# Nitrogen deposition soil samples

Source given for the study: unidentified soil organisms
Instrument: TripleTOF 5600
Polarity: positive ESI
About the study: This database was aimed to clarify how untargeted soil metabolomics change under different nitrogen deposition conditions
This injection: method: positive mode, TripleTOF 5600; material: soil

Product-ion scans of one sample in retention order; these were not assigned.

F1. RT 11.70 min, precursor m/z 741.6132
{"peaks": {"100.1132": 22, "364.3580": 68, "365.3504": 21, "381.3829": 121, "382.3849": 113, "645.6295": 76, "646.6240": 999, "663.6240": 26, "664.6035": 46, "664.6429": 131, "664.6666": 29, "681.6475": 66, "681.6876": 32, "682.6483": 610, "682.6941": 22}}

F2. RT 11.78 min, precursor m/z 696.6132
{"peaks": {"217.1998": 24, "276.2296": 20, "277.2166": 54, "294.2350": 21, "330.2677": 74, "355.3645": 27, "381.3729": 36, "381.3884": 44, "386.3441": 36, "415.3740": 33, "472.4149": 35, "484.4946": 36, "526.4420": 37, "526.4648": 84, "619.6259": 208, "637.6378": 139, "647.6360": 114, "660.6054": 31, "665.6289": 47, "678.5609": 80, "678.5767": 74, "678.6046": 999, "678.6643": 32, "679.5716": 80, "679.6121": 74, "696.6060": 840}}

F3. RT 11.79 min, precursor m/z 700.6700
{"peaks": {"105.0714": 39, "355.3017": 63, "358.3123": 231, "367.2989": 22, "375.3393": 121, "384.3272": 426, "386.3427": 299, "401.3516": 359, "403.3692": 105, "641.5948": 612, "663.5659": 33, "663.5972": 38, "664.5850": 32, "664.6533": 23, "665.5986": 999, "683.6053": 230, "700.6718": 318}}

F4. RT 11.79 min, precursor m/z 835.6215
{"peaks": {"116.9690": 63, "195.0367": 984, "355.3039": 36, "358.3134": 57, "367.2989": 36, "386.3409": 82, "386.3633": 30, "401.3530": 45, "403.3611": 30, "575.5095": 172, "665.5700": 29, "667.5866": 29, "667.6182": 49, "667.6334": 44, "701.6225": 20, "723.5771": 92, "724.5995": 20, "817.6143": 22, "835.6246": 999}}

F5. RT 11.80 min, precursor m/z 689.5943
{"peaks": {"164.0939": 39, "389.3544": 43, "404.3736": 12, "640.6022": 16, "644.6046": 47, "654.5984": 99, "663.5432": 12, "663.5729": 207, "663.6036": 99, "663.6494": 16, "689.5953": 999}}

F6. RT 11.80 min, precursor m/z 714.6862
{"peaks": {"74.0979": 515, "105.0708": 120, "121.0709": 57, "145.0641": 63, "163.0747": 100, "384.3221": 154, "386.3361": 512, "397.3872": 156, "403.3691": 393, "403.3795": 315, "404.3850": 105, "414.3857": 292, "432.3994": 109, "441.3237": 274, "551.5025": 61, "641.5928": 132, "641.6089": 198, "669.5941": 304, "669.6226": 539, "669.6539": 203, "669.6849": 270, "689.5848": 69, "689.6266": 548, "696.6525": 999, "696.6910": 69, "697.6401": 276, "697.6942": 207, "714.6838": 902}}

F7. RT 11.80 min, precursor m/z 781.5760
{"peaks": {"335.1239": 16, "382.3876": 70, "646.6245": 262, "664.6456": 35, "682.6542": 328, "682.6774": 23, "723.5906": 758, "723.6325": 181, "724.5958": 48, "781.5794": 999}}

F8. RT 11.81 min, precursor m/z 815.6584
{"peaks": {"100.1126": 43, "102.1277": 83, "114.1258": 143, "115.1342": 55, "133.0610": 75, "163.0760": 154, "184.0753": 187, "195.0365": 433, "325.2711": 47, "326.2793": 62, "339.2919": 48, "351.2501": 65, "355.3766": 73, "358.2961": 171, "358.3150": 65, "383.4041": 186, "384.3021": 68, "384.3229": 127, "386.3371": 135, "538.5021": 260, "589.4857": 209, "618.5347": 107, "618.5676": 96, "621.5970": 86, "621.6284": 999, "621.6915": 64, "654.6115": 176, "716.6581": 69}}

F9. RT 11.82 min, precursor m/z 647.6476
{"peaks": {"81.0730": 13, "100.1124": 70, "241.2124": 11, "278.2811": 23, "366.3718": 174, "381.3719": 88, "381.3878": 81, "383.3950": 164, "588.5215": 68, "647.6379": 999}}

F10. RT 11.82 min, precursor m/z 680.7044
{"peaks": {"100.1115": 78, "338.3300": 21, "355.3688": 77, "364.3567": 136, "366.3726": 70, "381.3858": 291, "383.3918": 104, "383.4130": 33, "439.2069": 29, "495.2626": 78, "496.2760": 25, "509.4874": 57, "551.3275": 66, "607.3922": 24, "621.6276": 730, "622.6277": 35, "644.5922": 32, "645.6301": 999, "662.6506": 116, "663.4522": 180, "663.6378": 310, "664.4582": 22}}

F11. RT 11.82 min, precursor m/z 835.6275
{"peaks": {"116.9662": 69, "134.9732": 34, "134.9836": 51, "195.0358": 999, "327.2975": 88, "575.5142": 47, "575.5308": 281, "663.5592": 76, "835.6166": 410}}

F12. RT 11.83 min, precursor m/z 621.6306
{"peaks": {"95.0855": 7, "100.1123": 80, "117.1365": 18, "338.3490": 94, "353.2483": 27, "355.3676": 245, "366.3758": 103, "383.3962": 248, "603.4552": 19, "603.6113": 19, "621.6281": 999}}

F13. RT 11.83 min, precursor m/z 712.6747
{"peaks": {"105.0704": 55, "117.0812": 38, "355.3070": 47, "381.3768": 31, "383.3986": 56, "384.3300": 222, "384.3847": 28, "385.3342": 25, "385.3979": 25, "386.3321": 62, "386.3446": 274, "395.3605": 25, "401.3484": 126, "403.3712": 225, "439.3321": 26, "466.4486": 34, "484.4659": 35, "645.6388": 108, "648.6470": 84, "649.6573": 181, "667.6102": 999, "667.6707": 77, "676.6724": 33, "677.5784": 25, "681.6353": 33, "681.6766": 25, "694.6266": 108, "712.6711": 579}}

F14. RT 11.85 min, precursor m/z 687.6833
{"peaks": {"105.0709": 79, "106.0723": 35, "117.0726": 28, "131.0838": 29, "356.3036": 24, "358.3070": 118, "359.3123": 128, "369.2932": 28, "375.3466": 55, "376.3406": 80, "381.3905": 21, "384.3175": 46, "384.3378": 50, "385.3313": 137, "386.3390": 570, "387.3423": 594, "388.3474": 167, "402.3565": 104, "403.3668": 157, "404.3701": 263, "405.3741": 64, "602.5293": 68, "602.5655": 36, "642.5909": 274, "642.6188": 171, "642.6394": 30, "669.6157": 999, "670.6234": 400}}

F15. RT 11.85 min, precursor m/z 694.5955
{"peaks": {"74.0965": 49, "337.2767": 162, "364.3563": 126, "366.3663": 135, "382.3842": 69, "383.3819": 86, "383.4040": 156, "387.3502": 70, "437.3232": 74, "438.3446": 259, "497.1951": 98, "522.4869": 40, "522.5078": 111, "565.5148": 63, "579.5541": 170, "621.6328": 693, "621.6699": 88, "649.6592": 202, "649.6825": 236, "659.5083": 113, "676.6051": 69, "676.6327": 46, "676.6691": 494, "676.6971": 138, "687.6312": 208, "687.6582": 231, "687.6949": 46, "694.5851": 999}}

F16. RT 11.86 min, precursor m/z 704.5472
{"peaks": {"164.0936": 173, "384.3200": 15, "385.3315": 27, "386.3359": 40, "387.3394": 33, "388.3482": 14, "401.3464": 15, "402.3546": 31, "403.3617": 47, "404.3513": 6, "404.3696": 14, "405.3736": 11, "575.4854": 12, "575.5179": 10, "641.5707": 7, "659.6124": 6, "666.5825": 15, "668.6097": 75, "668.6346": 15, "669.5637": 6, "669.6113": 101, "669.6433": 25, "686.6105": 10, "687.4642": 9, "687.6119": 8, "687.6378": 21, "702.2993": 6, "704.5477": 999}}

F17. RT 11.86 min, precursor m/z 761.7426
{"peaks": {"164.0942": 28, "384.3236": 150, "385.3261": 187, "401.3511": 130, "402.3554": 180, "665.5843": 29, "665.5970": 26, "666.5977": 999, "683.6030": 30, "684.5673": 35, "684.6014": 97, "684.6259": 99, "701.6107": 52, "702.6187": 581, "703.6231": 64, "704.5500": 39, "704.6062": 44, "704.6440": 83}}

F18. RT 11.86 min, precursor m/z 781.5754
{"peaks": {"195.0341": 28, "382.3803": 13, "511.3140": 89, "645.6270": 33, "646.6207": 276, "681.6382": 120, "682.6343": 224, "682.6625": 52, "723.5920": 547, "723.6373": 176, "724.5989": 71, "781.5787": 999}}

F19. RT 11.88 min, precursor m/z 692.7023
{"peaks": {"151.0633": 126, "364.3565": 131, "381.3782": 468, "383.3898": 738, "563.4973": 81, "583.5363": 579, "647.6055": 87, "647.6388": 999, "647.6608": 741}}

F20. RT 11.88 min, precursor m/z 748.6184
{"peaks": {"184.0719": 185, "195.0353": 65, "384.3165": 91, "384.3433": 39, "385.3238": 242, "385.3690": 26, "386.3347": 152, "386.3520": 26, "401.3538": 159, "402.3568": 243, "403.3527": 44, "403.3754": 36, "619.5652": 33, "665.5867": 137, "666.5950": 264, "667.5644": 271, "667.6021": 999, "669.6191": 46, "683.6011": 46, "685.5973": 197, "701.6290": 23, "702.6115": 35, "702.6327": 111, "703.6298": 497, "713.6824": 83}}

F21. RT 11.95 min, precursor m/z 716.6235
{"peaks": {"358.3092": 334, "375.3369": 136, "384.3270": 393, "386.3460": 132, "400.3539": 61, "401.3563": 208, "403.3808": 86, "417.3834": 62, "619.5314": 106, "639.5729": 999, "653.5890": 70, "657.5692": 180, "657.5946": 164, "657.6102": 117, "663.5677": 157, "663.5931": 141, "667.6010": 118, "667.6255": 228, "681.5846": 254, "681.6117": 239, "681.6317": 95, "685.6208": 160, "685.6542": 64, "698.6225": 81, "698.6393": 81, "699.6068": 540, "699.6449": 81, "716.6241": 155}}

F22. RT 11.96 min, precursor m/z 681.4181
{"peaks": {"100.1127": 50, "364.3563": 113, "381.3838": 406, "645.6274": 999, "663.6362": 283, "681.4196": 90}}

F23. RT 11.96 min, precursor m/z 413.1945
{"peaks": {"100.1094": 144, "101.1155": 23, "301.1377": 40, "340.3258": 171, "413.1894": 999}}

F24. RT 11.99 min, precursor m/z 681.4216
{"peaks": {"100.1124": 46, "364.3561": 104, "381.3837": 394, "645.6273": 999, "663.6365": 258, "681.4144": 102}}

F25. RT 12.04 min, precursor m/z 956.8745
{"peaks": {"358.3094": 115, "375.3317": 89, "375.3466": 24, "384.3242": 101, "401.3577": 141, "637.5550": 21, "639.5795": 929, "665.5931": 21, "921.8234": 122, "921.8621": 126, "939.8437": 999}}

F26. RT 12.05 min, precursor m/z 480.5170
{"peaks": {"87.0401": 14, "147.0778": 19, "256.2586": 73, "395.1788": 61, "480.5108": 999}}

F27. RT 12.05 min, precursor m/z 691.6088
{"peaks": {"617.5541": 41, "673.6678": 57, "691.6161": 999}}

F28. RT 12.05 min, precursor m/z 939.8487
{"peaks": {"358.3058": 216, "375.3268": 135, "384.3207": 110, "401.3518": 191, "639.5782": 999, "639.6077": 121, "639.6296": 40, "691.6023": 41, "921.8052": 177, "921.8673": 189, "939.8420": 668}}

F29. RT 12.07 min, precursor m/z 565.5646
{"peaks": {"94.0599": 66, "281.3026": 416, "282.2781": 999, "309.3304": 238, "310.3135": 732, "327.3453": 122, "565.5660": 507}}

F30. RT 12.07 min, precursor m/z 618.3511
{"peaks": {"73.0282": 118, "165.0911": 142, "201.1131": 393, "263.1586": 180, "277.1705": 92, "334.2440": 203, "600.4716": 204, "601.3085": 204, "616.5673": 344, "616.6165": 206, "618.3483": 999}}

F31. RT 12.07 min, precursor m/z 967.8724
{"peaks": {"131.0873": 17, "384.3261": 30, "384.3428": 30, "386.3244": 60, "401.3652": 145, "403.3659": 77, "403.3929": 46, "665.5810": 276, "665.6154": 275, "666.5780": 79, "667.6008": 334, "667.6174": 98, "667.6303": 217, "683.5779": 60, "683.6003": 20, "949.8456": 24, "949.8849": 141, "967.8838": 999}}

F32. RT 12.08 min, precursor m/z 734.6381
{"peaks": {"173.0800": 37, "384.3180": 55, "620.5369": 35, "663.5757": 397, "663.6284": 108, "667.6198": 253, "681.6021": 329, "699.6006": 500, "717.2822": 112, "717.3162": 112, "717.5981": 187, "717.6234": 75, "734.6431": 999}}

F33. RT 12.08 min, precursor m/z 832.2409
{"peaks": {"73.0479": 29, "147.0662": 39, "207.0293": 31, "207.0386": 21, "221.0856": 154, "267.0030": 67, "281.0520": 237, "295.1080": 31, "341.0204": 103, "355.0705": 732, "400.9879": 34, "415.0386": 77, "429.0887": 130, "489.0538": 23, "503.1067": 99, "534.9901": 15, "577.1226": 17, "815.2158": 21, "832.2408": 999}}

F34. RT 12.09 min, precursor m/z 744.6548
{"peaks": {"355.3055": 22, "367.2935": 27, "384.3263": 186, "386.3458": 276, "397.3823": 37, "401.3467": 116, "403.3650": 161, "663.5875": 20, "667.6139": 999, "668.6202": 25, "681.5945": 103, "685.6216": 333, "744.6638": 64}}

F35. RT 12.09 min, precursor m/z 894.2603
{"peaks": {"80.0517": 999, "105.0728": 74, "384.3188": 47, "384.3346": 237, "386.3471": 428}}

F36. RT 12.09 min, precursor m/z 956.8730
{"peaks": {"358.3064": 129, "375.3402": 65, "384.3119": 78, "401.3545": 94, "639.5433": 23, "639.5738": 421, "639.6038": 194, "665.5811": 63, "921.8478": 139, "939.8443": 999}}

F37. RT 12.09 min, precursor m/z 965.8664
{"peaks": {"358.3014": 17, "358.3201": 52, "382.3739": 36, "384.3281": 341, "401.3582": 323, "620.6136": 92, "639.5695": 163, "646.6218": 211, "647.6332": 188, "665.5950": 805, "665.6210": 309, "665.6431": 119, "920.8848": 140, "947.8963": 85, "965.8673": 999}}

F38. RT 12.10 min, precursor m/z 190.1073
{"peaks": {"45.0371": 616, "58.0677": 170, "73.0306": 999, "91.0570": 53, "118.0906": 577, "190.1112": 77}}

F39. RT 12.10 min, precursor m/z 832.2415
{"peaks": {"73.0476": 20, "147.0653": 41, "207.0334": 42, "221.0835": 163, "266.9978": 54, "281.0512": 291, "295.0954": 16, "310.3044": 17, "326.9640": 30, "341.0159": 111, "355.0692": 757, "369.1130": 17, "400.9916": 24, "415.0361": 67, "429.0871": 106, "503.1035": 72, "577.1266": 39, "815.2249": 24, "832.2382": 999}}

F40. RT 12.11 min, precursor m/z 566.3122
{"peaks": {"107.0503": 206, "121.0694": 169, "145.0676": 74, "147.0773": 335, "163.0730": 234, "177.0872": 122, "195.0331": 235, "251.0968": 194, "282.2793": 541, "282.2924": 103, "283.2822": 487, "300.2998": 212, "309.3336": 54, "310.3147": 999, "311.3137": 701, "314.3319": 54, "327.3409": 444, "328.3383": 222, "531.2459": 212}}

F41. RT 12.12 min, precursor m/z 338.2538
{"peaks": {"43.0206": 139, "60.0828": 999, "71.0873": 322, "89.0609": 180, "100.1140": 170, "101.0596": 43, "133.0804": 220, "134.0957": 197, "195.0330": 59}}

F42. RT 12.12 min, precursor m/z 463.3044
{"peaks": {"73.0490": 52, "107.0483": 13, "134.0622": 142, "165.0959": 16, "341.0048": 45, "342.0163": 68, "463.3035": 999}}

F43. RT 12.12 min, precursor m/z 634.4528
{"peaks": {"89.0613": 295, "100.1144": 114, "133.0842": 196, "177.1114": 76, "209.1187": 82, "289.2413": 48, "291.2356": 121, "589.5592": 414, "617.4371": 494, "634.4608": 999}}

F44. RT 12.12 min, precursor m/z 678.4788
{"peaks": {"133.0793": 94, "358.3015": 230, "358.3211": 346, "549.4897": 999, "661.4371": 313, "661.4880": 522}}

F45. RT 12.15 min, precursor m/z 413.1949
{"peaks": {"60.0820": 26, "100.1099": 45, "101.0607": 34, "101.1140": 57, "301.1511": 343, "413.1921": 999}}

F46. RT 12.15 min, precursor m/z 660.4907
{"peaks": {"89.0619": 333, "177.1065": 105, "229.2136": 358, "309.1929": 416, "360.3176": 449, "386.3408": 155, "642.5849": 798, "643.4599": 300, "643.6021": 999}}

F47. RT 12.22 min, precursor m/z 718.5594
{"peaks": {"355.3000": 47, "384.3261": 396, "401.3522": 326, "665.5969": 999, "683.6071": 239, "701.6180": 499, "718.5620": 123}}

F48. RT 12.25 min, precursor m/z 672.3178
{"peaks": {"107.0517": 380, "121.0674": 111, "133.0637": 175, "145.0595": 153, "147.0848": 123, "149.0248": 93, "161.0582": 129, "163.0769": 627, "181.0859": 273, "223.1328": 114, "300.2902": 176, "325.1476": 228, "327.1679": 183, "334.3584": 139, "339.1594": 140, "557.2330": 359, "606.5571": 187, "606.5927": 250, "618.5772": 252, "636.5934": 447, "637.2964": 128, "641.5931": 128, "654.5974": 810, "654.6203": 999, "654.6494": 130, "655.4736": 259, "655.5936": 908, "655.6335": 616}}

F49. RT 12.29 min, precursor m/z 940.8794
{"peaks": {"358.3084": 64, "375.3506": 104, "384.3314": 336, "385.3333": 59, "386.3368": 99, "401.3515": 235, "401.3759": 67, "402.3628": 54, "403.3727": 148, "636.5695": 34, "636.6158": 34, "639.5838": 722, "640.5756": 68, "666.5786": 35, "667.6105": 745, "922.8517": 20, "923.7963": 41, "923.8512": 999}}

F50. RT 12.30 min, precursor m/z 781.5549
{"peaks": {"335.1227": 45, "381.3773": 25, "382.3747": 24, "382.4040": 26, "395.1823": 23, "521.4800": 31, "645.6403": 36, "646.6282": 253, "664.6413": 62, "682.6498": 243, "682.6998": 32, "723.5970": 999, "724.6000": 32, "781.5480": 235}}

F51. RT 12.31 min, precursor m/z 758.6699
{"peaks": {"74.0977": 951, "102.1280": 75, "195.0014": 155, "281.0464": 434, "282.0470": 249, "326.9725": 402, "341.0198": 547, "384.3050": 145, "384.3310": 617, "401.3460": 445, "414.3642": 301, "416.0493": 227, "663.5892": 286, "667.5803": 669, "667.6146": 999, "668.6088": 96, "676.5612": 96, "685.6235": 872, "685.6605": 194, "695.6343": 830, "695.6691": 537, "758.6787": 714}}
